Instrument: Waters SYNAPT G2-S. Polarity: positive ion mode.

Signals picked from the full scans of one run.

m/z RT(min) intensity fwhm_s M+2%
453.099 2.82 5.7e3 6 -
326.378 2.82 5.2e3 8 -
164.129 2.82 4.8e3 7 -
906.255 2.82 4.3e3 7 104
457.269 2.82 4.3e3 5 -
553.312 2.82 4.0e3 8 -
375.213 2.82 3.8e3 6 -
640.583 2.82 3.6e3 6 -
429.239 2.82 3.2e3 5 -
999.680 2.82 2.7e3 5 -
284.331 2.82 2.6e3 9 -
1081.260 2.82 2.5e3 7 -
497.233 2.82 2.5e3 8 -
321.058 2.82 2.4e3 4 -
801.636 2.82 2.4e3 5 -
909.249 2.82 2.2e3 5 -
597.337 2.82 2.0e3 7 -
570.596 2.82 1.9e3 7 -
180.895 2.82 1.8e3 6 -
827.649 2.82 1.8e3 4 -
389.397 2.82 1.8e3 8 -
855.162 2.82 1.7e3 5 -
130.160 2.82 1.7e3 5 -
761.389 2.82 1.6e3 6 -
358.365 2.82 1.5e3 5 -
969.646 2.82 1.5e3 6 -
461.149 2.82 1.5e3 6 -
311.294 2.82 1.4e3 6 -
853.430 2.82 1.4e3 5 -
242.283 2.82 1.2e3 4 -
633.430 2.82 1.2e3 5 -
853.568 2.82 1.2e3 8 -
1102.730 2.82 1.1e3 6 -
251.177 2.82 1.1e3 4 -
717.367 2.82 9.2e2 8 -
1097.232 2.84 8.6e3 7 28
430.387 2.84 7.9e3 8 -
279.093 2.84 6.5e3 10 -
258.110 2.84 6.0e3 7 -
346.310 2.84 5.9e3 9 -
348.325 2.84 5.5e3 9 -
246.025 2.84 5.5e3 6 -
409.281 2.84 5.0e3 6 -
365.156 2.84 4.8e3 7 -
509.285 2.84 4.8e3 7 -
668.616 2.84 4.7e3 8 -
409.182 2.84 4.1e3 7 -
465.258 2.84 4.1e3 7 -
156.043 2.84 4.0e3 7 -
321.130 2.84 3.9e3 8 -
332.406 2.84 3.9e3 7 -
236.992 2.84 3.7e3 4 -
1013.662 2.84 3.7e3 6 47
160.902 2.84 3.4e3 5 -
453.207 2.84 3.4e3 6 -
277.105 2.84 3.3e3 6 -
694.632 2.84 3.1e3 8 -
497.239 2.84 2.4e3 8 -
443.152 2.84 2.4e3 4 -
312.362 2.84 2.3e3 8 -
541.261 2.84 2.3e3 6 -
779.147 2.84 2.2e3 6 -
617.145 2.84 2.0e3 5 -
913.469 2.84 1.9e3 7 -
488.356 2.84 1.7e3 6 -
112.896 2.84 1.6e3 4 -
233.078 2.84 1.5e3 4 -
194.118 2.84 1.5e3 5 -
781.386 2.84 1.5e3 5 -
737.364 2.84 1.5e3 6 -
927.179 2.84 1.5e3 4 -
781.145 2.84 1.4e3 5 -
228.015 2.84 1.3e3 5 -
753.205 2.84 1.2e3 7 -
693.464 2.84 1.1e3 5 -
118.087 2.84 1.1e3 4 -
402.357 2.85 7.4e3 8 -
884.183 2.85 2.6e3 4 -
140.069 2.85 2.2e3 6 -
585.287 2.85 2.2e3 8 -
668.604 2.85 1.9e3 9 -
673.334 2.85 1.9e3 6 -
629.315 2.85 1.8e3 8 -
240.233 2.85 1.8e3 7 -
1001.514 2.85 1.7e3 7 -
635.189 2.85 1.7e3 4 -
1057.697 2.85 1.5e3 6 -
443.230 2.85 1.5e3 7 -
825.415 2.85 1.5e3 6 -
532.383 2.85 1.5e3 6 -
696.652 2.85 1.5e3 6 -
261.999 2.85 1.4e3 4 -
399.078 2.85 1.2e3 7 -
837.559 2.85 1.2e3 4 -
1105.578 2.85 1.1e3 4 -
332.380 2.85 1.1e3 5 -
403.023 2.87 3.9e3 4 -
869.444 2.87 1.6e3 6 -
709.123 2.87 1.0e3 6 -
167.966 2.87 9.5e2 10 -
307.109 2.89 8.9e3 8 -
377.012 2.89 8.3e3 14 25
149.993 2.89 6.1e3 7 -
158.030 2.89 5.5e3 7 -
165.967 2.89 5.4e3 14 -
152.023 2.89 5.0e3 15 -
651.169 2.89 4.8e3 5 -
209.987 2.89 4.4e3 12 -
418.996 2.89 3.9e3 5 -
683.114 2.89 3.2e3 10 -
572.048 2.89 3.1e3 4 -
349.920 2.89 3.0e3 13 -
333.945 2.89 2.4e3 5 -
556.074 2.89 2.3e3 4 -
502.968 2.89 2.2e3 4 -
588.021 2.89 2.1e3 4 -
420.994 2.89 1.8e3 4 -
612.184 2.89 1.7e3 10 -
434.970 2.89 1.6e3 4 -
836.161 2.89 1.4e3 8 -
174.005 2.89 1.2e3 6 -
289.100 2.89 1.2e3 5 -
486.996 2.89 1.2e3 4 -
741.077 2.89 1.2e3 6 -
532.059 2.89 1.2e3 8 -
154.059 2.91 5.9e3 15 -
667.139 2.91 5.1e3 10 -
651.158 2.91 2.8e3 5 -
820.190 2.91 2.0e3 5 -
132.303 2.91 1.4e3 9 -
804.217 2.91 9.9e2 8 -
531.068 2.91 8.1e2 7 -
212.035 2.91 7.1e2 4 -
427.058 2.91 7.1e2 5 -
132.329 2.92 2.6e3 8 -
132.225 2.92 2.0e3 9 -
132.370 2.92 1.4e3 6 -
711.195 2.92 1.4e3 5 -
132.190 2.92 1.3e3 8 -
285.122 2.92 9.4e2 6 -
283.084 2.92 7.5e2 6 -
476.125 2.92 5.8e2 7 -
118.941 2.92 4.9e2 7 -
132.109 2.94 2.6e3 8 -
132.141 2.94 2.4e3 6 -
132.308 2.94 2.2e3 6 -
132.208 2.94 2.0e3 9 -
132.340 2.94 1.1e3 6 -
357.019 2.94 7.6e2 8 -
694.300 2.94 7.2e2 5 -
115.051 2.96 8.1e3 11 -
132.196 2.96 2.5e3 7 -
132.346 2.96 1.9e3 8 -
132.364 2.96 1.7e3 7 -
257.066 2.96 1.1e3 7 -
259.060 2.96 4.6e2 5 -
154.021 2.96 4.1e2 6 -
132.336 2.97 1.7e3 7 -
327.937 2.97 1.0e3 9 -
120.075 2.97 8.0e2 6 -
341.047 2.97 6.9e2 8 -
265.073 2.97 6.8e2 6 -
325.066 2.97 6.5e2 7 -
378.130 2.97 6.1e2 5 -
414.153 2.97 5.9e2 7 -
809.392 2.97 4.7e2 5 -
133.206 2.97 4.5e2 5 -
530.063 2.99 3.4e3 10 -
825.374 2.99 1.9e3 6 -
516.089 2.99 1.6e3 6 -
263.147 2.99 1.5e3 6 -
699.087 2.99 1.2e3 8 -
432.163 2.99 9.3e2 6 -
1180.624 2.99 6.4e2 6 -
725.094 2.99 6.0e2 5 -
132.354 3.01 2.1e3 8 -
311.963 3.01 1.5e3 9 -
132.384 3.01 1.2e3 7 -
132.378 3.01 1.2e3 7 -
465.016 3.01 4.0e2 6 -
365.893 3.03 1.3e3 11 -
278.134 3.07 3.1e3 4 -
516.536 3.07 1.8e3 4 -
925.618 3.07 1.4e3 17 -
957.490 3.07 1.3e3 12 -
1097.231 3.09 7.7e3 11 21
640.584 3.09 4.0e3 15 -
1013.661 3.09 3.7e3 11 -
363.078 3.09 3.3e3 7 -
673.339 3.09 2.4e3 14 -
696.646 3.09 2.2e3 24 -
1001.519 3.09 1.9e3 17 -
667.603 3.09 1.9e3 45 -
629.315 3.09 1.8e3 17 -
913.468 3.09 1.7e3 14 -
332.514 3.09 1.6e3 9 -
617.153 3.09 1.5e3 8 -
310.214 3.09 1.5e3 8 -
441.297 3.09 1.4e3 8 -
332.587 3.09 1.4e3 7 -
236.078 3.09 1.3e3 8 -
1045.543 3.09 1.3e3 16 -
538.163 3.09 1.0e3 6 -
409.280 3.11 6.1e3 10 -
734.135 3.11 5.7e3 9 -
668.615 3.11 4.9e3 12 -
280.094 3.11 4.2e3 17 -
261.130 3.11 2.9e3 14 -
347.315 3.11 2.6e3 10 -
585.284 3.11 2.5e3 16 -
236.992 3.11 2.3e3 4 -
705.494 3.11 2.0e3 14 -
985.699 3.11 2.0e3 11 -
638.604 3.11 1.9e3 23 -
344.906 3.11 1.9e3 9 -
629.305 3.11 1.6e3 21 -
881.595 3.11 1.5e3 6 -
332.629 3.11 1.4e3 10 -
837.563 3.11 1.4e3 16 -
664.456 3.11 1.4e3 34 -
269.303 3.11 1.3e3 25 -
713.334 3.11 1.3e3 16 -
1017.520 3.11 1.2e3 7 -
332.840 3.11 1.2e3 6 -
780.149 3.11 1.2e3 13 -
1029.660 3.11 1.2e3 7 -
393.307 3.11 9.9e2 6 -
402.356 3.12 8.4e3 89 -
833.240 3.12 7.4e3 6 -
428.372 3.12 7.3e3 84 -
550.626 3.12 7.2e3 30 -
326.378 3.12 4.9e3 87 -
332.406 3.12 3.9e3 90 -
156.043 3.12 3.5e3 9 -
365.277 3.12 2.4e3 9 -
290.977 3.12 2.2e3 12 -
958.677 3.12 1.9e3 8 -
669.307 3.12 1.8e3 7 -
717.361 3.12 1.7e3 14 -
449.286 3.12 1.5e3 10 -
523.468 3.12 1.3e3 27 -
600.470 3.12 1.3e3 13 -
788.612 3.12 1.3e3 5 -
1057.695 3.12 1.3e3 12 -
216.098 3.12 1.2e3 5 -
655.378 3.12 1.1e3 11 -
695.425 3.12 1.1e3 9 -
985.510 3.12 1.1e3 13 -
379.135 3.12 9.4e2 8 -
439.140 3.14 6.4e3 14 -
487.505 3.14 5.1e3 49 -
907.256 3.14 4.6e3 20 -
323.094 3.14 4.6e3 8 -
339.067 3.14 3.8e3 8 -
612.180 3.14 3.1e3 45 -
365.104 3.14 2.9e3 12 -
162.113 3.14 2.6e3 41 -
443.233 3.14 2.3e3 15 -
536.164 3.14 2.3e3 14 -
429.237 3.14 2.2e3 14 -
389.249 3.14 1.8e3 10 -
1101.723 3.14 1.8e3 11 -
402.408 3.14 1.8e3 27 -
510.290 3.14 1.7e3 22 -
570.596 3.14 1.4e3 16 -
554.313 3.14 1.4e3 8 -
521.305 3.14 1.4e3 11 -
577.368 3.14 1.4e3 21 -
829.662 3.14 1.3e3 7 -
363.307 3.14 1.3e3 9 -
693.456 3.14 1.2e3 7 -
739.236 3.14 1.1e3 5 -
920.548 3.14 8.6e2 9 -
666.599 3.16 4.8e3 15 -
457.270 3.16 3.3e3 12 -
268.995 3.16 3.3e3 21 -
437.311 3.16 2.5e3 8 -
489.315 3.16 2.3e3 24 -
981.272 3.16 2.2e3 30 -
374.323 3.16 1.8e3 10 -
719.514 3.16 1.7e3 6 -
1000.689 3.16 1.7e3 8 -
677.460 3.16 1.7e3 9 -
304.554 3.16 1.6e3 9 -
416.371 3.16 1.6e3 14 -
897.460 3.16 1.5e3 8 -
393.208 3.16 1.4e3 11 -
761.387 3.16 1.3e3 14 -
493.313 3.16 1.2e3 8 -
809.536 3.16 1.2e3 11 -
893.462 3.16 1.1e3 11 -
853.169 3.16 1.1e3 8 -
697.646 3.16 1.1e3 10 -
686.198 3.17 8.4e3 62 -
388.392 3.17 4.7e3 71 -
200.933 3.17 4.4e3 23 -
196.868 3.17 4.1e3 37 -
694.628 3.17 3.5e3 19 -
306.950 3.17 3.2e3 19 -
431.391 3.17 2.6e3 13 -
692.617 3.17 2.6e3 22 -
597.337 3.17 2.3e3 15 -
1014.673 3.17 2.3e3 8 -
284.968 3.17 2.2e3 21 -
957.675 3.17 1.8e3 8 -
825.418 3.17 1.8e3 15 -
332.685 3.17 1.7e3 9 -
703.498 3.17 1.7e3 7 -
376.215 3.17 1.7e3 14 -
663.456 3.17 1.6e3 11 -
372.345 3.17 1.5e3 8 -
362.306 3.17 1.5e3 10 -
421.231 3.17 1.4e3 11 -
228.268 3.17 1.3e3 40 -
641.585 3.17 1.3e3 15 -
659.477 3.17 1.3e3 24 -
413.263 3.17 1.3e3 10 -
332.624 3.17 1.2e3 5 -
499.103 3.17 1.2e3 5 -
214.840 3.17 1.1e3 14 -
468.388 3.17 8.6e2 8 -
258.279 3.19 6.0e3 90 -
381.077 3.19 3.8e3 10 -
231.251 3.19 3.3e3 61 -
497.233 3.19 3.0e3 15 -
322.923 3.19 2.4e3 18 -
732.536 3.19 1.6e3 13 -
233.079 3.19 1.4e3 15 -
634.452 3.19 1.2e3 12 -
369.427 3.21 4.7e3 65 -
203.150 3.21 3.8e3 7 -
485.356 3.21 3.0e3 11 -
284.331 3.21 2.8e3 90 -
749.517 3.21 1.9e3 4 -
533.342 3.21 1.8e3 63 -
355.069 3.21 1.6e3 29 -
311.293 3.21 1.4e3 11 -
466.263 3.21 1.3e3 10 -
268.300 3.23 5.3e3 72 -
906.253 3.23 4.6e3 26 -
212.842 3.23 4.0e3 33 -
340.393 3.23 3.7e3 45 -
229.154 3.23 3.3e3 19 -
695.182 3.23 2.3e3 37 -
669.617 3.23 2.2e3 14 -
283.263 3.23 1.9e3 49 -
688.193 3.23 1.8e3 27 -
294.154 3.23 1.8e3 8 -
678.471 3.23 1.3e3 9 -
304.581 3.23 1.0e3 15 -
462.151 3.23 9.6e2 6 -
378.149 3.24 7.2e3 13 -
241.235 3.24 3.7e3 31 -
1190.341 3.24 3.2e3 8 -
216.098 3.24 2.0e3 13 -
241.154 3.24 2.0e3 43 -
366.153 3.24 1.9e3 12 -
238.108 3.24 1.8e3 12 -
516.540 3.24 1.8e3 41 -
806.232 3.24 1.7e3 22 -
1080.793 3.24 1.3e3 14 -
760.455 3.24 1.2e3 5 -
364.319 3.24 1.2e3 8 -
610.181 3.26 5.5e3 69 -
779.261 3.26 4.0e3 25 -
243.108 3.26 3.7e3 6 -
909.254 3.26 2.5e3 31 -
923.421 3.26 2.4e3 24 -
980.271 3.26 2.0e3 34 -
749.216 3.26 1.7e3 10 -
328.320 3.26 1.5e3 62 -
400.376 3.26 1.4e3 13 -
196.053 3.26 1.3e3 10 -
301.289 3.26 1.1e3 8 -
322.135 3.26 1.0e3 5 -
358.367 3.28 7.0e3 41 -
184.073 3.28 4.8e3 8 -
780.255 3.28 3.5e3 24 -
336.087 3.28 2.5e3 5 -
294.130 3.28 2.2e3 6 -
283.172 3.28 2.2e3 7 -
652.405 3.28 2.0e3 19 -
556.441 3.28 2.0e3 33 -
360.138 3.28 1.7e3 12 -
620.432 3.28 1.5e3 8 -
210.088 3.28 1.3e3 5 -
551.501 3.28 1.3e3 15 -
234.108 3.28 1.2e3 7 -
379.157 3.28 1.2e3 7 -
700.418 3.28 1.1e3 19 -
321.297 3.28 1.0e3 7 -
228.098 3.29 8.6e3 8 -
564.356 3.29 2.7e3 26 -
304.448 3.29 2.1e3 9 -
452.739 3.29 1.8e3 19 -
982.273 3.29 1.8e3 26 -
1191.346 3.29 1.5e3 27 -
696.440 3.29 1.2e3 10 -
908.542 3.29 1.2e3 18 -
848.624 3.29 1.1e3 12 -
